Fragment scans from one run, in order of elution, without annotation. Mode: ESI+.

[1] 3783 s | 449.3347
85.1086: 12
99.0598: 7
141.0708: 28
142.1731: 16
143.1343: 10
289.2821: 19
290.2174: 24
291.2485: 27
308.2924: 17
309.2618: 20
321.3218: 4
389.3012: 4
403.4728: 6
413.3547: 6
419.1411: 100
419.9698: 20
431.4622: 40
432.7899: 17

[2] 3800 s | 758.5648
184.0407: 100
281.0585: 20
299.0904: 6
364.3059: 15
367.3768: 15
392.3656: 55
395.4669: 5
429.1375: 12
446.3925: 11
503.1226: 24
698.6577: 5
740.7646: 11

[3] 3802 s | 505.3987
135.1325: 6
159.1063: 7
239.2446: 6
240.9445: 8
247.1304: 9
283.2142: 9
299.2803: 7
341.3075: 14
357.6952: 8
365.4035: 7
386.3381: 6
393.2607: 7
427.4271: 10
429.3536: 11
445.3704: 25
446.4071: 32
447.3414: 26
473.5376: 12
477.8052: 7
487.5829: 100
488.4466: 28
496.8620: 21

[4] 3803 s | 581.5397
123.0886: 18
124.0743: 9
125.0849: 6
136.9876: 19
138.1342: 13
151.0586: 10
152.1542: 9
165.2103: 8
166.1700: 9
221.2799: 9
222.2146: 10
239.2288: 100
240.2352: 78
241.2740: 7
249.2652: 18
250.3008: 14
267.2803: 76
268.2920: 70
285.3450: 5
313.3171: 48
562.7785: 8
563.6694: 72

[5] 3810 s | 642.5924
339.3734: 19
340.3446: 35
341.3511: 35
342.3688: 36
369.4215: 10
383.3821: 16
397.4328: 5
453.5464: 5
481.5674: 7
537.7369: 10
605.9365: 4
606.6035: 5
607.7867: 100
624.7349: 37
625.7062: 86

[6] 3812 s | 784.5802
183.9965: 100
184.9235: 4
390.2924: 20
392.4462: 5
395.4384: 8
446.3930: 11
600.5944: 9
601.6183: 15
643.6836: 22
723.7032: 4
724.6353: 41
725.6075: 73
766.7905: 6

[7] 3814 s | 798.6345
183.9900: 100
184.9935: 4
530.4713: 5
657.7014: 9
738.6426: 16
739.6363: 13
755.6204: 4

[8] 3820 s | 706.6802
184.0731: 100
264.2686: 7
407.3149: 13
409.3314: 19
435.3467: 12
573.4891: 7
601.5174: 7

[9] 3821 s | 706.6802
184.0277: 49
263.1864: 5
266.2964: 7
393.2233: 16
394.4327: 7
407.4825: 67
409.4664: 77
435.4235: 45
565.6627: 32
573.6155: 63
579.6867: 6
580.5718: 20
601.7296: 72
630.0772: 7
630.8380: 64
646.8079: 6
647.8556: 5
648.7892: 49
671.7123: 24
687.9396: 7
688.8220: 18
689.7408: 100

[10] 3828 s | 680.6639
379.3654: 16
381.3782: 23
383.3552: 94
407.3363: 83
409.4028: 12
435.4651: 7
549.6344: 5
575.6485: 100
603.6714: 14
604.8128: 33
608.3488: 6
621.4634: 6
622.7673: 48
624.5298: 16
645.5625: 9
657.9412: 4
662.6521: 44
663.6137: 35

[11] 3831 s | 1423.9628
573.6537: 91
599.6439: 100
699.6282: 6
793.2966: 10
822.9325: 12
825.4337: 11
833.7915: 7
835.8575: 10
845.6162: 12
851.6265: 8
879.8856: 7
891.7705: 8
935.9683: 16
1016.0790: 17
1168.3092: 10
1170.0863: 8
1187.9768: 8
1326.0460: 15
1362.7137: 7
1391.2673: 12
1405.7921: 40
1406.4260: 9

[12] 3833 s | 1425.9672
439.4263: 13
574.6528: 100
575.7222: 22
599.7020: 33
600.7657: 79
601.6829: 29
616.6314: 16
734.3009: 18
776.7019: 20
799.5138: 19
815.5905: 13
821.5212: 17
855.0059: 13
1018.0314: 13
1166.0979: 14
1174.5306: 20
1188.8606: 13
1328.0015: 21
1367.0166: 23
1390.5135: 21
1394.3141: 19
1408.1943: 24

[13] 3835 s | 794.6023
184.0299: 58
526.4509: 7
653.7240: 19
735.0800: 7
735.7352: 100

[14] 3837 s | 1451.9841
599.5968: 83
600.6188: 100
601.6921: 65
880.9287: 4
937.0980: 5
937.9796: 7
1017.0280: 7
1017.8687: 8
1170.9067: 7
1171.9377: 11
1188.8845: 4
1189.9531: 6
1354.3066: 12
1433.3900: 12
1434.2233: 32

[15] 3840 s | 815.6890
184.0658: 100
185.0570: 19
186.0721: 6
797.9489: 20

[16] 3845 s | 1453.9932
599.6285: 38
600.4792: 56
601.6561: 66
602.7404: 89
603.4173: 20
683.3990: 18
697.2734: 17
862.3973: 38
882.9116: 18
1018.8425: 25
1093.9108: 29
1152.9266: 17
1170.8147: 22
1190.9307: 26
1219.1453: 25
1220.6986: 35
1228.3796: 26
1356.3905: 24
1394.4474: 22
1425.4940: 25
1435.9413: 100
1445.5846: 48

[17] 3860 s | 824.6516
183.9946: 100
185.0341: 6
683.6720: 32
764.8345: 5
765.6918: 23

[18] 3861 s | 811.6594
183.9984: 100
184.9993: 6
474.5345: 4
627.7205: 11
628.6682: 9
670.8067: 5
750.8531: 6
751.6788: 93
752.6867: 61
793.1187: 4
793.8179: 15

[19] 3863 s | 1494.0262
599.6768: 15
741.6100: 6
877.5339: 62
895.5737: 100
1213.9130: 5

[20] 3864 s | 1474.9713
176.9932: 9
256.9576: 12
274.9690: 100
275.9741: 12
276.9722: 30
296.2393: 7
348.1287: 7
371.8916: 7
476.1009: 7
518.9855: 6
599.5029: 12
600.5100: 38
601.5110: 35
602.5149: 25
606.6830: 7
645.4394: 6
690.3242: 7
826.8754: 7
851.2498: 7
928.7899: 7
1272.2305: 7
1280.7026: 7

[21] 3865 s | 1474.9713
599.6151: 16
600.5996: 38
601.6854: 39
602.7323: 25
603.6560: 7
857.7417: 5
859.5697: 4
873.7219: 13
874.6112: 71
875.5818: 94
876.6113: 100
877.6162: 42

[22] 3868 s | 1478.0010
600.6758: 42
601.8167: 95
602.6494: 50
603.6395: 42
604.7115: 21
743.6584: 40
839.7147: 22
851.7124: 23
861.8727: 35
867.9209: 35
875.7000: 64
876.8545: 100
877.9320: 51
878.7186: 76
879.7476: 30
961.8038: 16
1337.1724: 18
1418.3885: 30
1420.0646: 18
1442.1661: 26
1448.4744: 27
1460.8860: 19

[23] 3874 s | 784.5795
184.0258: 100
392.3777: 23
393.3734: 9
448.4241: 11
600.6671: 5
601.6605: 5
724.6591: 20
725.6531: 24
766.8416: 7

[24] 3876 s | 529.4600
148.9973: 11
161.0322: 6
166.9949: 7
179.1035: 4
203.0417: 9
205.2027: 5
217.2091: 5
219.1848: 27
259.1375: 22
399.4040: 37
417.3848: 100
473.4872: 16
487.5742: 47
511.5877: 5

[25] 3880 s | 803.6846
184.0658: 100
185.0280: 17
185.9946: 5
661.7761: 4
662.7740: 56
784.9000: 9
785.8394: 14

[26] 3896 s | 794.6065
183.9940: 100
493.4069: 9
526.4024: 11
653.6581: 27
735.6456: 57

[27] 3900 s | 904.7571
467.5016: 9
507.5454: 6
531.6021: 5
575.6926: 45
577.5780: 10
589.6842: 32
595.5930: 9
597.6843: 5
605.6517: 22
613.6846: 47
631.5858: 25
729.7228: 6
745.7953: 5
763.8189: 5
769.7766: 17
773.7482: 17
787.8103: 8
851.8525: 54
853.9616: 70
869.8658: 100
886.9003: 53
887.9714: 15

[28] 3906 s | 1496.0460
599.6417: 17
601.6619: 18
741.7214: 4
743.6986: 5
873.5770: 6
877.5823: 51
879.6179: 53
895.5625: 100
896.8367: 10
897.6404: 100
1215.9220: 8

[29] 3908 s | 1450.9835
575.6528: 17
599.5432: 47
600.6138: 100
601.5936: 7
602.6232: 21
835.8472: 8
848.6855: 36
849.5378: 43
850.5020: 25
851.6667: 40
874.6235: 14
875.5863: 56
876.6257: 41
877.5074: 20
878.7561: 8
1114.3008: 7
1188.2839: 6
1189.0526: 10
1195.8628: 10
1353.1578: 9
1397.9480: 8
1433.1304: 19

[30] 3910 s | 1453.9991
451.1858: 8
485.4608: 7
599.5789: 44
600.8190: 32
601.6523: 99
602.7369: 100
603.6805: 36
618.9568: 11
675.9025: 7
688.5247: 9
855.6584: 22
1090.8892: 7
1134.0095: 13
1154.0139: 8
1172.0576: 8
1173.1251: 16
1207.7203: 14
1355.1531: 7
1356.0479: 15
1422.8107: 14
1436.1534: 32
1437.4745: 8

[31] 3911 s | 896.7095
197.0687: 20
490.4255: 16
492.5300: 20
557.6352: 8
558.5953: 9
600.7441: 13
613.5626: 31
614.7012: 52
615.9196: 30
616.5681: 28
617.4224: 8
623.6779: 13
711.7110: 12
713.6489: 9
811.7559: 11
836.9253: 17
837.7126: 15
838.7614: 15
861.8148: 100
877.9897: 21
878.9333: 80
879.9134: 39

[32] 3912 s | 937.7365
591.6785: 5
628.5735: 4
653.5701: 7
654.6097: 12
655.6149: 10
656.7288: 10
657.6758: 5
767.8064: 6
796.8235: 8
849.9105: 7
861.0562: 5
876.9477: 10
877.7328: 100
879.8944: 4
902.7020: 6
918.8369: 25
919.9033: 35
920.9458: 7

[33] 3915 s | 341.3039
79.0773: 5
95.0424: 28
97.0509: 15
109.0860: 23
111.1196: 22
123.1457: 24
137.0727: 23
163.1499: 6
165.0982: 6
167.1524: 5
201.1762: 8
239.0697: 4
281.2241: 8
285.3204: 100
307.0864: 5
309.2879: 10
323.3557: 25
324.3228: 4

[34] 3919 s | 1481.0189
399.3528: 25
518.8813: 11
600.6519: 34
623.7876: 12
692.7728: 9
713.9698: 8
761.0269: 42
790.7054: 19
877.5046: 46
879.0525: 15
880.6981: 11
882.5245: 100
895.6537: 27
904.6393: 25
1195.5635: 20
1199.8873: 7
1213.2261: 31
1311.3146: 18
1401.4290: 9
1419.7325: 20
1445.4399: 8
1463.2527: 49

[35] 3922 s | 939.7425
641.4058: 5
655.4353: 8
657.6212: 5
672.6293: 5
682.5265: 4
685.4357: 4
697.4683: 4
838.8361: 5
851.8299: 4
862.4531: 5
863.9823: 6
876.0935: 5
876.8257: 11
877.9933: 7
879.6873: 100
880.7789: 7
881.8483: 10
894.0232: 6
905.1062: 4
921.2840: 19
922.0451: 36
922.7337: 7

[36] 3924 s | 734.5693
184.0264: 100
435.4386: 16
437.4692: 20
601.6707: 29
717.7555: 17

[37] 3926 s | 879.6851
197.0553: 15
339.3820: 11
505.5833: 8
523.6521: 7
579.7170: 8
595.5543: 7
597.6316: 88
599.7032: 18
601.7167: 8
623.6902: 10
641.6859: 8
683.8844: 11
738.9003: 27
741.8278: 6
767.8945: 7
794.8705: 17
795.8839: 11
797.8339: 7
820.7206: 19
847.8980: 21
861.8520: 100
862.9275: 12

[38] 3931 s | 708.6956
263.2920: 9
407.4100: 50
409.4377: 60
411.4639: 69
575.6470: 31
577.7749: 8
603.7141: 100
632.7921: 96
650.7852: 86
663.6144: 27
672.8499: 4
673.8946: 7
690.7986: 19
691.7725: 35

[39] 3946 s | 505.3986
175.1987: 5
182.8884: 6
235.2628: 10
283.3188: 8
301.2031: 5
339.2363: 4
341.4178: 5
347.6980: 6
377.4042: 5
417.4963: 4
447.4076: 26
469.4446: 7
470.4136: 8
475.6636: 5
487.5902: 100
497.3887: 13

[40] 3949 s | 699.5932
269.2819: 5
357.3197: 45
375.3398: 13
429.3623: 100
681.6653: 30

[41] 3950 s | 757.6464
184.0356: 28
697.7639: 17
698.7318: 19
699.7984: 100
738.9683: 5
739.8698: 23

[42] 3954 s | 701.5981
184.0029: 5
357.3110: 14
358.2423: 28
359.3002: 50
364.1672: 5
365.3174: 5
375.4014: 8
376.4188: 8
377.3655: 12
387.4167: 4
429.3483: 31
430.3564: 78
431.3174: 100
449.3913: 5
683.0414: 11
683.6782: 87
684.7010: 5

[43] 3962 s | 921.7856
104.9272: 10
116.9684: 10
145.0552: 12
184.0731: 78
235.2582: 9
263.7527: 10
263.7719: 8
291.8979: 9
332.1077: 12
376.8969: 12
638.4759: 18
639.5009: 13
641.1404: 54
653.6108: 17
675.1622: 10
676.3987: 11
724.2701: 9
738.5280: 100
777.6036: 22
783.8558: 10
862.5406: 17

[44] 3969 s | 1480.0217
601.7223: 7
602.6742: 51
603.6997: 30
604.7528: 18
605.7438: 12
859.7179: 6
860.7877: 9
875.7441: 17
876.6335: 39
877.6041: 78
878.7318: 100
879.6453: 53
880.4874: 6
903.6322: 10
1462.0519: 4

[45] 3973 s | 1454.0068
577.7284: 11
601.5831: 100
602.6812: 16
603.7486: 15
838.0796: 18
850.9187: 8
852.6052: 12
855.7695: 10
875.6884: 9
876.6608: 26
877.6953: 33
878.8522: 17
881.9675: 12
895.7347: 9
909.7563: 9
1093.1279: 11
1172.1046: 8
1356.0796: 8
1364.3094: 8
1409.7278: 10
1435.5709: 17
1436.2747: 26

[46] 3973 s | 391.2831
71.0782: 9
113.0097: 23
148.9538: 100
166.9535: 22
260.9926: 10
279.1195: 87

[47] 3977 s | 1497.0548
599.7245: 11
600.6932: 24
601.6348: 12
602.7378: 11
624.7712: 6
742.7622: 11
873.9990: 6
874.7673: 9
877.6631: 59
878.7513: 73
879.7872: 47
880.8062: 29
895.6790: 69
896.7080: 100
897.7350: 82
898.6396: 81
902.6975: 12
1217.0460: 19
1257.1389: 9
1373.4504: 7
1451.2831: 8
1479.1539: 6

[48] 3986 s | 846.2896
147.0656: 8
149.0448: 45
167.0554: 9
184.0731: 30
207.0319: 13
209.0116: 4
221.0842: 100
225.0426: 72
239.0948: 39
281.0509: 35
295.1029: 24
299.0614: 33
355.0699: 12
369.1217: 8
521.8375: 8

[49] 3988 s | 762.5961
183.9744: 100
184.9787: 11
186.0016: 4
465.5052: 6
491.4824: 13
573.5930: 10
621.7762: 11
745.7325: 9

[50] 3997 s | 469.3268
329.2934: 66
330.3768: 12
408.9787: 8
410.3336: 5
411.3711: 9
430.4949: 83
431.4369: 4
433.5232: 6
439.4825: 100
440.5034: 10
450.3868: 6
451.4798: 51
452.4077: 55
460.4886: 48
461.3195: 4

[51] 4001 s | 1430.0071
577.7077: 100
578.9230: 41
601.6641: 38
643.5068: 31
689.8105: 40
783.7164: 36
802.7892: 31
823.4050: 35
824.5580: 30
854.8451: 60
878.4598: 26
952.1166: 26
1040.4485: 31
1173.0841: 35
1177.6925: 31
1264.5017: 29
1317.9828: 37
1368.8256: 31
1370.8921: 31
1387.2743: 41
1407.3236: 27
1412.6537: 48

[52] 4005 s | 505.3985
95.0850: 100
97.8537: 75
182.0463: 65
347.8271: 69
367.8374: 71
432.0908: 69
434.0458: 69

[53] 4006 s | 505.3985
142.0871: 4
219.1690: 8
265.2968: 5
341.3362: 9
343.1905: 5
399.1723: 4
413.4673: 4
444.4472: 4
445.4562: 15
446.3946: 8
447.4669: 9
449.6598: 4
459.3785: 5
463.4671: 9
487.3997: 100
488.2986: 26
496.8685: 17

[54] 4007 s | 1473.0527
599.6290: 34
600.6121: 38
856.7489: 4
873.5304: 84
874.5420: 100

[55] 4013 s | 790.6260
184.0144: 100
185.0558: 8
605.7294: 22
649.7216: 26
731.7657: 6
747.7122: 15

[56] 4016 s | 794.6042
184.0070: 63
526.5140: 6
653.7073: 49
734.7534: 6
735.6996: 100

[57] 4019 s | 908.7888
502.5397: 12
573.7573: 11
577.6044: 12
579.7513: 90
589.6735: 100
601.7035: 9
603.7220: 18
605.9003: 16
611.6570: 10
617.6264: 79
649.6674: 14
652.6618: 13
790.8369: 10
823.9473: 21
848.6746: 47
849.7249: 28
855.9933: 41
857.8758: 65
873.9342: 60
890.3047: 11
891.0906: 55
891.8239: 22

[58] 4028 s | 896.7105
203.1528: 9
217.2082: 11
245.2535: 8
257.2593: 8
259.1849: 9
327.3095: 9
477.5238: 8
525.5201: 9
545.6276: 10
565.6846: 10
591.5452: 8
593.5073: 10
613.6396: 12
619.5941: 8
661.5869: 8
729.7183: 12
797.7526: 14
811.7712: 10
837.7397: 9
838.8592: 19
879.2710: 18
879.8717: 100

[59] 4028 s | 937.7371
104.1068: 21
184.0729: 4
262.2527: 5
263.9966: 10
305.9816: 14
456.3175: 8
580.3112: 14
637.3671: 5
639.3832: 100
676.5342: 13
800.5290: 28
818.5382: 35
849.6579: 12
859.6016: 19
860.5488: 16
877.6109: 24
937.7455: 20

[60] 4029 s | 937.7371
638.5289: 4
639.4971: 82
818.7461: 5
849.8003: 8
877.7373: 100
878.7299: 11
895.6557: 8
919.7908: 43

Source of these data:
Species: Papio anubis
MS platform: LTQ Orbitrap Velos (Thermo Scientific)
Preparation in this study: Lipid extraction from fetal left ventricle tissue; nanoACQUITY UPLC HSS T3 reverse-phase column, positive ESI, LTQ Orbitrap Velos, m/z 200-2000.
Material: fetal cardiac tissue
Dataset: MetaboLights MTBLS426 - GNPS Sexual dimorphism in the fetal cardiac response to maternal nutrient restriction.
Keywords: Papio anubis
